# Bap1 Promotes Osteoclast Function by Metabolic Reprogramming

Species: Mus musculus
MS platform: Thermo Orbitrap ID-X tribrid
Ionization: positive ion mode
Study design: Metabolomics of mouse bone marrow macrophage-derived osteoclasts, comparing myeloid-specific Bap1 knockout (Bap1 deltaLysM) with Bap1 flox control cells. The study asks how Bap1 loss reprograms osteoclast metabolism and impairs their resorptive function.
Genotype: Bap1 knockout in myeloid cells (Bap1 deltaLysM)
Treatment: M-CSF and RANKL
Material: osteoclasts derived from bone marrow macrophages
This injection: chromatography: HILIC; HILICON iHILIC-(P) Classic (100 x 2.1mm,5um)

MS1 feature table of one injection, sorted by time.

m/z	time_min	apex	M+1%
528.899	8.67	3.6e4	-
550.881	8.67	3.2e4	-
258.663	8.67	1.6e4	-
141.113	8.67	1.1e4	-
726.845	8.67	1.1e4	-
704.863	8.67	1.0e4	-
105.070	8.67	9.9e3	-
602.825	8.67	7.8e3	85
172.144	8.67	7.2e3	-
728.809	8.67	6.7e3	-
69.045	8.67	5.6e3	-
393.907	8.67	5.1e3	-
162.112	8.67	4.9e3	-
465.274	8.67	4.8e3	-
146.980	8.70	1.7e5	-
115.087	8.70	1.4e5	-
552.845	8.70	1.5e4	-
574.827	8.70	1.4e4	-
123.964	8.70	1.3e4	-
520.772	8.70	1.0e4	-
373.879	8.70	8.9e3	-
125.082	8.70	8.3e3	-
324.701	8.70	7.9e3	-
155.118	8.70	7.5e3	-
143.118	8.70	7.2e3	-
150.091	8.70	6.8e3	-
572.850	8.70	6.7e3	-
199.987	8.70	5.9e3	-
87.055	8.70	5.7e3	-
202.925	8.70	3.7e3	-
483.992	8.73	1.3e4	-
392.915	8.73	7.2e3	-
505.961	8.73	6.7e3	-
362.235	8.73	5.5e3	-
460.880	8.73	5.0e3	-
204.138	8.73	4.4e3	-
153.077	8.73	4.3e3	-
171.121	8.73	4.2e3	-
147.055	8.73	4.1e3	-
279.198	8.77	2.9e4	36
476.278	8.77	2.1e4	31
173.479	8.77	1.7e4	-
203.086	8.77	1.4e4	-
111.080	8.77	7.3e3	-
275.988	8.77	5.8e3	-
297.242	8.77	4.5e3	-
311.185	8.77	4.5e3	-
394.891	8.80	1.7e4	-
234.206	8.80	7.7e3	-
119.060	8.80	5.1e3	-
437.753	8.80	5.0e3	-
472.269	8.80	4.7e3	-
183.101	8.80	4.5e3	-
150.066	8.80	4.2e3	-
721.507	8.80	3.9e3	-
206.152	8.83	4.7e4	32
195.092	8.83	1.7e4	-
411.918	8.83	8.8e3	-
301.193	8.83	7.5e3	-
353.939	8.83	5.9e3	-
155.107	8.83	4.7e3	-
146.980	8.86	1.6e5	-
374.917	8.86	6.5e4	-
428.902	8.86	2.1e4	49
294.683	8.86	1.0e4	-
202.968	8.86	8.3e3	-
103.956	8.86	8.2e3	-
271.687	8.86	7.4e3	-
259.975	8.86	6.9e3	-
377.948	8.86	5.7e3	-
570.289	8.86	5.6e3	-
135.092	8.86	4.2e3	-
483.777	8.86	4.0e3	-
302.976	8.86	3.9e3	-
109.065	8.86	3.8e3	-
316.198	8.89	7.8e3	-
88.112	8.93	7.1e4	-
489.262	8.93	7.5e3	-
109.101	8.93	6.0e3	-
99.044	8.93	4.7e3	-
225.134	8.93	4.0e3	-
139.098	8.93	3.1e3	-
102.128	8.96	7.7e4	-
529.091	8.96	3.1e4	16
757.005	8.96	1.0e4	-
143.082	8.96	7.7e3	-
122.098	8.96	7.7e3	-
169.086	8.96	5.8e3	-
212.165	8.96	5.1e3	-
165.102	8.96	4.4e3	-
101.060	8.96	4.1e3	-
124.041	8.96	4.0e3	-
164.007	8.96	3.2e3	-
112.039	8.96	3.1e3	-
598.068	8.99	1.2e5	19
405.010	8.99	6.1e4	12
100.076	8.99	4.5e4	-
344.721	8.99	2.9e4	28
175.144	8.99	2.6e4	-
581.042	8.99	2.2e4	-
